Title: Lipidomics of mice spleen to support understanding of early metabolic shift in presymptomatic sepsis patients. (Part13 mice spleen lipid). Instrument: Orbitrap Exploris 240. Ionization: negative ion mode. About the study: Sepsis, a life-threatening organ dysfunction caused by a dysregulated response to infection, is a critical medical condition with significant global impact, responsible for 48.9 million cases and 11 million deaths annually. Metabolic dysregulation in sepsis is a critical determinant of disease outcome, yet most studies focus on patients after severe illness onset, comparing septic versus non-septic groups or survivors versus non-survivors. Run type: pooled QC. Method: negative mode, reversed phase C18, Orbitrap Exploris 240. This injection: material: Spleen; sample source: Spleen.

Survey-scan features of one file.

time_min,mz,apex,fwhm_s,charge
14.42,666.604,4.3e6,4,1
14.43,856.688,6.8e6,5,1
14.44,1189.246,5.0e6,4,1
14.44,1307.185,4.5e6,18,1
14.44,1098.202,4.3e6,4,1
14.44,1188.251,4.1e6,4,-
14.44,1097.201,3.4e6,4,-
14.44,1187.251,3.1e6,4,-
14.45,1217.135,6.7e6,16,1
14.46,1395.349,1.4e8,4,1
14.46,223.028,6.8e7,4,-
14.46,239.060,3.4e7,4,-
14.46,313.078,1.8e7,4,1
14.46,224.027,9.5e6,4,1
14.46,1385.321,8.5e6,4,1
14.46,225.025,7.4e6,4,-
14.46,297.047,5.9e6,4,-
14.46,1412.335,5.7e6,4,1
14.46,240.059,3.9e6,4,1
14.46,387.097,3.4e6,4,1
14.46,202.079,3.3e6,5,1
14.46,241.056,3.0e6,4,-
14.46,1463.332,2.8e6,4,1
14.49,1234.257,2.9e6,5,1
14.60,1233.257,4.1e6,5,1
14.68,1294.225,4.2e6,4,1
14.68,1293.225,3.1e6,4,-
14.69,1469.368,8.9e7,4,1
14.69,223.028,5.1e7,4,-
14.69,239.060,2.2e7,4,-
14.69,313.078,1.2e7,4,1
14.69,1460.339,8.1e6,4,1
14.69,224.027,6.2e6,4,1
14.69,297.047,5.5e6,3,-
14.69,225.025,5.4e6,3,-
14.69,1459.338,5.3e6,4,-
14.69,1397.236,4.1e6,11,1
14.69,1486.353,3.4e6,4,1
14.69,202.079,3.3e6,5,1
14.69,240.059,2.7e6,3,1
